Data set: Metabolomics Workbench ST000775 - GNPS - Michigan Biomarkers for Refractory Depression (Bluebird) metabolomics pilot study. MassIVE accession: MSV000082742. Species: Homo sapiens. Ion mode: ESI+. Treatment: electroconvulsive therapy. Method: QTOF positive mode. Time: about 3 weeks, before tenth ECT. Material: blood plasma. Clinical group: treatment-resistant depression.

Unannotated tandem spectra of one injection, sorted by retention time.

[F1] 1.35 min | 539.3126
539.3115 ... 1000, 502.3306 ... 177, 455.1883 ... 108, 509.7735 ... 88, 319.1940 ... 86, 184.0749 ... 85, 104.1083 ... 82, 337.2686 ... 53, 240.1047 ... 30, 502.2688 ... 28

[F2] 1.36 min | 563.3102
563.3135 ... 1000, 479.1837 ... 153, 104.1086 ... 139, 533.7874 ... 59, 503.1738 ... 57, 195.0354 ... 44, 520.3645 ... 43, 504.2207 ... 43, 184.0703 ... 34, 463.1999 ... 27

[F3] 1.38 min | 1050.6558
1050.6577 ... 1000, 1039.6649 ... 224, 520.3414 ... 154, 521.3416 ... 48, 1047.2812 ... 27, 542.3151 ... 23, 542.3368 ... 19, 184.0771 ... 14, 483.2562 ... 14, 781.4213 ... 14

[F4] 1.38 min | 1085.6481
1085.6541 ... 1000, 542.3192 ... 103, 566.3226 ... 101, 507.2478 ... 21, 483.2567 ... 15, 483.2383 ... 7, 104.1075 ... 5

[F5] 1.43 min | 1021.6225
520.3398 ... 1000, 1021.6247 ... 410, 544.3397 ... 198

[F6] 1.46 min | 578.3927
520.3401 ... 1000, 184.0732 ... 138, 578.3931 ... 111, 502.3294 ... 83, 104.1073 ... 33

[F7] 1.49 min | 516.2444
516.2484 ... 1000, 455.1885 ... 553, 473.2036 ... 243, 457.2291 ... 153, 499.3781 ... 55, 319.2121 ... 52, 457.2465 ... 49, 327.3026 ... 45, 192.9557 ... 44, 414.9467 ... 41

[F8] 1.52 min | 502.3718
502.3716 ... 1000, 485.3503 ... 598, 361.2750 ... 386, 484.2804 ... 233, 359.2074 ... 207, 291.2310 ... 97, 247.2066 ... 53, 133.0872 ... 47, 443.2733 ... 46, 313.2744 ... 41

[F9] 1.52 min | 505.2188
505.2218 ... 1000, 488.3673 ... 568, 364.3019 ... 392, 59.0639 ... 237, 463.2260 ... 221, 364.2814 ... 196, 116.9736 ... 148, 463.2654 ... 74, 446.2317 ... 72, 445.2246 ... 72

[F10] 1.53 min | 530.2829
389.2715 ... 1000, 471.2484 ... 949, 104.1064 ... 115, 325.2729 ... 97, 518.3259 ... 76, 225.1825 ... 65, 103.0405 ... 65, 203.1859 ... 61, 281.2512 ... 56, 518.3047 ... 55

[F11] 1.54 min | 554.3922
496.3406 ... 1000, 184.0739 ... 539, 554.3946 ... 117, 478.3294 ... 46

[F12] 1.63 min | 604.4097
546.3559 ... 1000, 184.0720 ... 116, 604.4117 ... 109, 528.3455 ... 64
